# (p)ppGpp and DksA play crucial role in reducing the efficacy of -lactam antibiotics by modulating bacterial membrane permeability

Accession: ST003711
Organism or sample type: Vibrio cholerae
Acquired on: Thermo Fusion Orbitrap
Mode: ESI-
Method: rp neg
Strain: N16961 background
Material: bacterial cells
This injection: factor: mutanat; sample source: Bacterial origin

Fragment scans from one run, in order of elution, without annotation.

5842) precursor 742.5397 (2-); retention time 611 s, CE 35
{"peaks": [[281.248, 1.00], [253.217, 0.59], [742.539, 0.50], [309.280, 0.18], [173.555, 0.05], [61.988, 0.04], [140.012, 0.04], [196.038, 0.03], [478.293, 0.02]]}

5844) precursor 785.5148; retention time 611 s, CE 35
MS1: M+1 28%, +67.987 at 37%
{"peaks": [[253.217, 1.00], [717.528, 0.36], [254.221, 0.36], [283.264, 0.22], [284.268, 0.16], [717.469, 0.11], [716.524, 0.06], [61.988, 0.04], [78.959, 0.04], [255.233, 0.04], [140.011, 0.03], [281.248, 0.03], [152.996, 0.03], [785.517, 0.02]]}

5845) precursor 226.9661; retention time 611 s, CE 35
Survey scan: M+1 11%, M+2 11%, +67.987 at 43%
{"peaks": [[130.983, 1.00], [158.978, 0.42], [92.996, 0.41], [142.992, 0.34], [102.988, 0.33], [162.998, 0.21], [86.993, 0.18], [98.047, 0.07], [76.950, 0.06], [160.023, 0.06], [99.125, 0.06]]}

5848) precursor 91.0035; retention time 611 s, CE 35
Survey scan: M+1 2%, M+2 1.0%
{"peaks": [[62.890, 1.00], [87.131, 0.99], [69.310, 0.99], [89.053, 0.98], [66.234, 0.95], [57.450, 0.94], [83.682, 0.94], [65.370, 0.94], [60.588, 0.93], [57.571, 0.92], [82.055, 0.87]]}

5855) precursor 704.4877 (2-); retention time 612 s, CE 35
{"peaks": [[269.212, 1.00], [704.485, 0.91], [255.233, 0.77], [452.279, 0.26], [253.217, 0.22], [59.014, 0.17], [269.248, 0.11], [254.220, 0.07], [196.038, 0.07], [140.011, 0.05], [241.217, 0.04], [271.227, 0.03], [61.988, 0.03], [78.959, 0.02], [270.215, 0.02], [270.252, 0.02]]}

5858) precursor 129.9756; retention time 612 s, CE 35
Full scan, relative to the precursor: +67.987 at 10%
{"peaks": [[61.988, 1.00]]}

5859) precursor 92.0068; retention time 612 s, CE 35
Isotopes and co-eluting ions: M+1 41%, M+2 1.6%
{"peaks": [[56.865, 1.00], [61.626, 0.95], [68.071, 0.90], [53.961, 0.89], [55.361, 0.88], [78.760, 0.85], [90.038, 0.83], [77.152, 0.82]]}

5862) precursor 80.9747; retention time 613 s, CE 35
{"peaks": [[54.474, 1.00], [59.591, 0.98], [65.551, 0.97], [65.472, 0.92], [71.080, 0.85]]}

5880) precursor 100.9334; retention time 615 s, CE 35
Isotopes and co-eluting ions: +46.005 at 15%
{"peaks": [[89.711, 1.00], [69.739, 1.00], [87.379, 0.96], [81.119, 0.95], [62.121, 0.93], [74.036, 0.93], [66.790, 0.92], [83.387, 0.86], [61.338, 0.86], [85.313, 0.84], [51.771, 0.73]]}

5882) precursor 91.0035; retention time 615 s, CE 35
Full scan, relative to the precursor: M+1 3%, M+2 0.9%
{"peaks": [[69.380, 1.00], [65.357, 0.85], [55.458, 0.85], [68.243, 0.77]]}

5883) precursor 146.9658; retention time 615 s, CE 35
{"peaks": [[61.988, 1.00]]}

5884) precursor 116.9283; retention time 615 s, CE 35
{"peaks": [[99.925, 1.00], [116.928, 0.65], [73.029, 0.11], [100.926, 0.06]]}

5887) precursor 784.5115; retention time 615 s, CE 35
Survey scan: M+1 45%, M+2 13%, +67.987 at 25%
{"peaks": [[253.217, 1.00], [716.523, 0.45], [283.264, 0.36], [281.249, 0.08], [255.233, 0.07], [140.011, 0.03], [480.307, 0.03], [784.510, 0.03], [78.959, 0.03], [717.470, 0.02]]}

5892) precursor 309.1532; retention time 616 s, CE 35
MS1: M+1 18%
{"peaks": [[309.153, 1.00], [204.989, 0.17], [223.043, 0.09], [209.028, 0.07], [96.960, 0.06], [224.995, 0.05], [210.035, 0.05], [183.012, 0.04], [237.059, 0.03], [245.002, 0.03], [294.172, 0.02], [182.044, 0.02], [195.010, 0.02], [257.779, 0.02], [80.111, 0.01], [175.791, 0.01]]}

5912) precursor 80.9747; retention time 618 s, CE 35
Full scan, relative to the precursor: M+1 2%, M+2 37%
{"peaks": [[51.438, 1.00], [73.633, 0.93], [53.906, 0.92], [51.169, 0.86], [53.984, 0.78]]}

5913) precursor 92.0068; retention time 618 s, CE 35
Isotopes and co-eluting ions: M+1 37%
{"peaks": [[74.056, 1.00], [55.692, 1.00], [80.760, 0.98], [63.080, 0.91], [77.364, 0.85], [59.895, 0.76]]}

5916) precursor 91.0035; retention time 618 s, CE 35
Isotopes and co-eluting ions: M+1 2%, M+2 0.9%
{"peaks": [[76.270, 1.00], [57.725, 0.98], [72.013, 0.90], [68.162, 0.88], [65.296, 0.87], [51.290, 0.85]]}

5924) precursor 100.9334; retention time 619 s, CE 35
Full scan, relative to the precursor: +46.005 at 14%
{"peaks": [[97.132, 1.00], [74.355, 0.97], [59.421, 0.94], [61.433, 0.94], [94.321, 0.89], [85.121, 0.87], [76.400, 0.84]]}

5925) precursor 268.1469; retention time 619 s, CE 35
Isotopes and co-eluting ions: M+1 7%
{"peaks": [[98.956, 1.00], [268.146, 0.55], [98.964, 0.21], [96.960, 0.09], [117.984, 0.02], [185.207, 0.02], [53.042, 0.02], [97.959, 0.02], [65.046, 0.02]]}

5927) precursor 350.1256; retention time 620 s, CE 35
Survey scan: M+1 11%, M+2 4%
{"peaks": [[265.148, 1.00], [96.960, 0.49], [61.988, 0.06], [350.125, 0.06], [266.151, 0.04]]}

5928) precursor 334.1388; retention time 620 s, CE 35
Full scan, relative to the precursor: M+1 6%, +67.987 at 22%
{"peaks": [[266.151, 1.00], [96.960, 0.74], [265.148, 0.31], [61.988, 0.17], [267.143, 0.10], [129.975, 0.06], [78.959, 0.05], [203.829, 0.04], [109.985, 0.04], [110.129, 0.04], [251.303, 0.04], [191.933, 0.04], [98.955, 0.04], [174.093, 0.03], [61.014, 0.03]]}

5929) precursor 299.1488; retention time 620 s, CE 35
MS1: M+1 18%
{"peaks": [[299.146, 1.00], [185.008, 0.65], [184.015, 0.18], [183.012, 0.12], [185.017, 0.12], [186.016, 0.04], [253.254, 0.02], [172.000, 0.02], [187.941, 0.02], [81.953, 0.01], [199.023, 0.01]]}

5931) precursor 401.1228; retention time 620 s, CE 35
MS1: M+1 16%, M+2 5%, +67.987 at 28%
{"peaks": [[265.148, 1.00], [96.960, 0.23], [266.151, 0.05], [333.136, 0.04], [129.975, 0.03], [276.990, 0.02]]}

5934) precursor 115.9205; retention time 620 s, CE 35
{"peaks": [[99.926, 1.00], [115.920, 0.82], [51.414, 0.09], [95.234, 0.08], [80.149, 0.07], [66.542, 0.07], [69.359, 0.06], [50.302, 0.06]]}

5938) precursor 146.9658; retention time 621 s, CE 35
{"peaks": [[61.988, 1.00]]}

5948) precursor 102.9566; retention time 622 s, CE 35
{"peaks": [[54.049, 1.00], [55.964, 0.97], [54.019, 0.90], [54.024, 0.89]]}

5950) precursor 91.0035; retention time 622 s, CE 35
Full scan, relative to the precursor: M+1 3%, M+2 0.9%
{"peaks": [[82.064, 1.00], [76.450, 0.95], [52.392, 0.82], [76.475, 0.81], [51.282, 0.78], [54.836, 0.77], [60.307, 0.76]]}

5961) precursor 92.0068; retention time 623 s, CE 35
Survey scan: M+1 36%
{"peaks": [[51.893, 1.00], [56.108, 0.96], [74.740, 0.85], [64.064, 0.84], [54.138, 0.77], [85.287, 0.76]]}

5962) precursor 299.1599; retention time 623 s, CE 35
{"peaks": [[185.008, 1.00], [184.015, 0.24], [185.017, 0.18], [183.012, 0.15], [186.016, 0.09], [253.254, 0.05], [119.050, 0.03], [199.023, 0.02], [200.031, 0.02], [172.000, 0.02]]}

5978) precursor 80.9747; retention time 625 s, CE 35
{"peaks": [[73.759, 1.00], [56.395, 0.97], [52.294, 0.84]]}

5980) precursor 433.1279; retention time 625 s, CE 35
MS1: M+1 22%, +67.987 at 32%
{"peaks": [[297.153, 1.00], [298.156, 0.07], [183.012, 0.05], [365.139, 0.04], [61.988, 0.03]]}

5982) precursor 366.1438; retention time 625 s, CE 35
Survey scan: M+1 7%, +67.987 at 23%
{"peaks": [[298.156, 1.00], [297.153, 0.28], [183.012, 0.09], [299.146, 0.08], [185.023, 0.03], [184.015, 0.03]]}

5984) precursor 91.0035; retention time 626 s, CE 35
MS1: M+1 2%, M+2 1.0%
{"peaks": [[66.470, 1.00], [70.569, 0.93], [72.238, 0.90], [66.199, 0.87]]}

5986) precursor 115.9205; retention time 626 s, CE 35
{"peaks": [[99.925, 1.00], [115.920, 0.62], [83.201, 0.08], [73.172, 0.07], [91.162, 0.07], [113.453, 0.07], [95.426, 0.07], [82.323, 0.06], [82.611, 0.06]]}

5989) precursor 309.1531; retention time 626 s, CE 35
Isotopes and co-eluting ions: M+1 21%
{"peaks": [[309.153, 1.00], [204.989, 0.10], [183.012, 0.08], [96.960, 0.05], [209.027, 0.03], [223.043, 0.03], [224.995, 0.03], [184.020, 0.02], [79.957, 0.01], [104.953, 0.01], [190.820, 0.01], [245.191, 0.01], [238.730, 0.01], [121.025, 0.01], [256.905, 0.01], [93.866, 0.01]]}

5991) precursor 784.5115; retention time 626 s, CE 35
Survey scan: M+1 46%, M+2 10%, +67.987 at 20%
{"peaks": [[253.217, 1.00], [716.524, 0.48], [283.264, 0.38], [281.248, 0.18], [255.233, 0.16], [196.038, 0.03], [140.011, 0.03], [717.471, 0.02], [480.309, 0.02], [254.220, 0.02], [784.510, 0.02]]}

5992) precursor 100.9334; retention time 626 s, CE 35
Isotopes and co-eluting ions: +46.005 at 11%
{"peaks": [[58.964, 1.00], [56.293, 0.94], [76.447, 0.93], [95.504, 0.92], [67.844, 0.87]]}

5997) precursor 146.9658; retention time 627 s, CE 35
{"peaks": [[61.988, 1.00], [51.873, 0.02], [74.650, 0.02]]}

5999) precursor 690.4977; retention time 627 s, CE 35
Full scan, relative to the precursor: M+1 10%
{"peaks": [[253.217, 1.00], [254.221, 0.73], [255.235, 0.51], [690.500, 0.36], [227.201, 0.25], [256.236, 0.22], [255.222, 0.10], [257.239, 0.09], [78.959, 0.08], [140.012, 0.07], [152.995, 0.05], [196.038, 0.03], [225.186, 0.03], [283.264, 0.03]]}

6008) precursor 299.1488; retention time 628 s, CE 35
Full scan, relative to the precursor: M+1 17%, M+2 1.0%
{"peaks": [[299.150, 1.00], [185.008, 0.52], [186.016, 0.17], [184.015, 0.12], [183.012, 0.08], [185.017, 0.07], [186.024, 0.03], [199.024, 0.02], [171.999, 0.01], [119.050, 0.01], [187.942, 0.01]]}

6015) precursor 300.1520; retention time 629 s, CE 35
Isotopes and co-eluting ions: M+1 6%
{"peaks": [[300.151, 1.00], [185.008, 0.30], [186.010, 0.21], [187.019, 0.08], [164.927, 0.07], [185.016, 0.06], [246.743, 0.05], [187.942, 0.05], [148.869, 0.04], [141.949, 0.04], [210.973, 0.04], [51.922, 0.04], [163.883, 0.04], [62.895, 0.04]]}

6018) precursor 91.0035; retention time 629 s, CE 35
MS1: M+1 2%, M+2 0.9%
{"peaks": [[57.920, 1.00], [54.738, 0.98], [73.513, 0.80], [70.288, 0.76]]}

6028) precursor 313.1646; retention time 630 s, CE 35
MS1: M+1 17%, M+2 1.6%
{"peaks": [[313.165, 1.00], [185.008, 0.56], [223.207, 0.40], [184.015, 0.14], [183.012, 0.11], [185.017, 0.10], [186.015, 0.08], [199.023, 0.04], [205.196, 0.03], [267.197, 0.03], [183.019, 0.02], [270.945, 0.02], [307.040, 0.02], [169.953, 0.02], [89.898, 0.02], [81.073, 0.02], [50.973, 0.02], [82.996, 0.02]]}

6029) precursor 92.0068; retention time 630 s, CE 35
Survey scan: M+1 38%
{"peaks": [[57.520, 1.00], [63.431, 0.82], [67.028, 0.72]]}

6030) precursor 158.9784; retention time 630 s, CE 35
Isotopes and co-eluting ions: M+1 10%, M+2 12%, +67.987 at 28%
{"peaks": [[102.988, 1.00], [130.983, 0.54], [68.995, 0.20], [89.916, 0.09], [86.993, 0.08], [70.998, 0.08], [55.956, 0.06]]}

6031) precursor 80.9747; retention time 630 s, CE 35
{"peaks": [[74.640, 1.00], [70.197, 0.94]]}

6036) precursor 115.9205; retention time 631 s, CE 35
{"peaks": [[99.925, 1.00], [115.920, 0.86], [72.010, 0.09], [97.073, 0.09], [78.095, 0.08], [63.022, 0.07]]}

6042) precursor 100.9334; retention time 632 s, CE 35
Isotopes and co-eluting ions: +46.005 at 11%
{"peaks": [[51.111, 1.00], [60.473, 0.95]]}

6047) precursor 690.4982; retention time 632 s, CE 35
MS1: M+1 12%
{"peaks": [[253.217, 1.00], [254.221, 0.66], [255.234, 0.50], [690.500, 0.36], [256.236, 0.22], [227.202, 0.21], [257.239, 0.06], [140.012, 0.05], [78.959, 0.05], [152.996, 0.04], [453.281, 0.03], [225.186, 0.03], [196.038, 0.02]]}

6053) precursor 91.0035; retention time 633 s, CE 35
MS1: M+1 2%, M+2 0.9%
{"peaks": [[66.398, 1.00], [79.024, 0.90], [81.038, 0.87], [58.330, 0.83], [53.225, 0.82], [80.313, 0.77]]}

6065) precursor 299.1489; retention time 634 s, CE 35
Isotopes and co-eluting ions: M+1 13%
{"peaks": [[299.146, 1.00], [185.008, 0.54], [184.015, 0.14], [185.016, 0.13], [186.016, 0.12], [183.012, 0.11], [186.023, 0.03], [279.201, 0.03], [238.229, 0.03], [56.930, 0.03], [128.958, 0.03], [101.118, 0.02]]}

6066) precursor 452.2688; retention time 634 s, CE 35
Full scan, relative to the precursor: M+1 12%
{"peaks": [[254.221, 1.00], [255.222, 0.90], [253.217, 0.81], [452.269, 0.20], [78.959, 0.05], [140.011, 0.04], [214.048, 0.03], [215.051, 0.03], [196.038, 0.03]]}

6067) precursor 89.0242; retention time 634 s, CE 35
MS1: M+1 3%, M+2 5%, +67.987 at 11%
{"peaks": [[89.024, 1.00], [59.014, 0.14]]}

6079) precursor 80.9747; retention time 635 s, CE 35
{"peaks": [[52.027, 1.00], [66.191, 0.97], [79.197, 0.97], [60.595, 0.90], [64.175, 0.90], [76.068, 0.88]]}

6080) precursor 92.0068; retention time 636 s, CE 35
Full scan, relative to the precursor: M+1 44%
{"peaks": [[75.040, 1.00], [52.459, 0.95], [68.336, 0.92], [59.212, 0.85], [51.953, 0.77], [61.776, 0.76], [53.829, 0.71]]}

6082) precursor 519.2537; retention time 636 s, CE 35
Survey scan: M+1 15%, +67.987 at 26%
{"peaks": [[254.220, 1.00], [253.217, 0.79], [451.266, 0.57], [450.262, 0.11], [314.986, 0.08], [222.271, 0.05], [130.083, 0.05], [165.183, 0.05], [234.036, 0.04], [75.896, 0.04], [90.023, 0.04]]}

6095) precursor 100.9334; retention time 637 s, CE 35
{"peaks": [[91.785, 1.00], [89.861, 0.97], [58.856, 0.94], [63.795, 0.90], [55.229, 0.90], [66.388, 0.89], [71.894, 0.84], [65.974, 0.83]]}

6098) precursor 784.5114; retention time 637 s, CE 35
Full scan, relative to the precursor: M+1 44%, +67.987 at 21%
{"peaks": [[253.217, 1.00], [281.248, 0.79], [716.523, 0.69], [255.233, 0.57], [283.264, 0.30], [311.168, 0.08], [140.011, 0.05], [717.469, 0.04], [717.530, 0.04], [196.038, 0.04], [78.959, 0.04], [784.510, 0.03], [480.308, 0.02]]}

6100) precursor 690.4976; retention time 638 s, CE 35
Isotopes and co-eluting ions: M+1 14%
{"peaks": [[253.217, 1.00], [255.234, 0.78], [254.221, 0.72], [690.500, 0.40], [256.236, 0.26], [227.201, 0.21], [257.239, 0.09], [78.959, 0.06], [140.012, 0.05], [196.038, 0.04], [152.995, 0.04], [225.186, 0.03], [453.281, 0.03], [452.277, 0.02]]}

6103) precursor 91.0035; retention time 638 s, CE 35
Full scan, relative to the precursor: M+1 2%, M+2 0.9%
{"peaks": [[58.746, 1.00]]}

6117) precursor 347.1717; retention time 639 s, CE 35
{"peaks": [[126.716, 1.00], [152.684, 0.87], [206.291, 0.87], [75.681, 0.83], [63.033, 0.83], [106.809, 0.82], [275.105, 0.81], [77.227, 0.80], [137.380, 0.79], [70.118, 0.75], [120.614, 0.75], [88.848, 0.74], [105.757, 0.73], [201.630, 0.71]]}

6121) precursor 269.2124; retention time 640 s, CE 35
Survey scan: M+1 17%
{"peaks": [[59.014, 1.00], [269.212, 0.19]]}

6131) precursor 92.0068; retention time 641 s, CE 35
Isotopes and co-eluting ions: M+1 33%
{"peaks": [[55.445, 1.00], [51.915, 1.00], [53.980, 0.96], [81.303, 0.94], [68.167, 0.94], [69.625, 0.90]]}

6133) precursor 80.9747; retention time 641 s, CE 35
{"peaks": [[53.725, 1.00], [63.968, 0.99], [59.071, 0.89], [65.435, 0.87]]}

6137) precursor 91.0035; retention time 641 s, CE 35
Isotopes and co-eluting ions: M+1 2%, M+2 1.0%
{"peaks": [[72.700, 1.00], [64.411, 0.99], [74.314, 0.90], [79.971, 0.90], [67.626, 0.89], [54.519, 0.89], [58.938, 0.83], [51.176, 0.81]]}

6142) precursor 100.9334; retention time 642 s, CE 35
{"peaks": [[51.451, 1.00], [73.724, 0.98], [87.835, 0.97], [84.143, 0.94], [57.000, 0.93], [83.199, 0.93], [60.961, 0.92]]}

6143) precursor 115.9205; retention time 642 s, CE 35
{"peaks": [[99.925, 1.00], [115.920, 0.61], [63.342, 0.06], [81.687, 0.06], [56.276, 0.06], [52.354, 0.05], [80.630, 0.05], [74.184, 0.05], [63.613, 0.05], [83.923, 0.05], [78.718, 0.04]]}

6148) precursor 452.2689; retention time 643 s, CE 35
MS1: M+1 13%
{"peaks": [[254.221, 1.00], [255.222, 0.85], [253.217, 0.72], [452.268, 0.44], [78.959, 0.13], [196.038, 0.08], [198.042, 0.07], [325.216, 0.04], [77.888, 0.04], [105.041, 0.04], [53.896, 0.04]]}

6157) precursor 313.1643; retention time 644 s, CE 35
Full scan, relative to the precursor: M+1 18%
{"peaks": [[313.165, 1.00], [185.008, 0.56], [184.015, 0.15], [183.012, 0.10], [185.017, 0.09], [186.016, 0.05], [172.000, 0.01], [199.023, 0.01], [200.031, 0.01]]}

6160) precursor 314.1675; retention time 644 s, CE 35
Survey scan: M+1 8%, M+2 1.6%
{"peaks": [[314.167, 1.00], [185.008, 0.30], [186.010, 0.16], [185.016, 0.05], [184.015, 0.05], [187.019, 0.03], [183.012, 0.01], [201.034, 0.01], [187.027, 0.01], [112.985, 0.01]]}

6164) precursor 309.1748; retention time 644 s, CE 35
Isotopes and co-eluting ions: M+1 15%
{"peaks": [[309.173, 1.00], [96.960, 0.62], [204.989, 0.20], [224.995, 0.06], [79.957, 0.05], [205.992, 0.03], [122.975, 0.02], [123.038, 0.02], [95.952, 0.02], [119.018, 0.02], [206.247, 0.02], [89.080, 0.02], [109.872, 0.02], [99.991, 0.02], [64.978, 0.02], [279.312, 0.02]]}

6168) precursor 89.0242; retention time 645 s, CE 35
{"peaks": [[89.024, 1.00], [50.213, 0.15], [57.599, 0.15]]}

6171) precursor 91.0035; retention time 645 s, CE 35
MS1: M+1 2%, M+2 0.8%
{"peaks": [[76.748, 1.00], [88.395, 0.99], [72.733, 0.88], [75.480, 0.85], [60.183, 0.84], [51.372, 0.84], [53.065, 0.82], [52.995, 0.79]]}

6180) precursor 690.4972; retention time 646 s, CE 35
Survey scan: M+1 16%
{"peaks": [[255.234, 1.00], [253.217, 0.86], [254.221, 0.63], [690.502, 0.36], [256.236, 0.24], [227.201, 0.11], [257.239, 0.08], [140.011, 0.06], [78.959, 0.06], [196.038, 0.04], [452.278, 0.03], [152.995, 0.02], [225.186, 0.02]]}
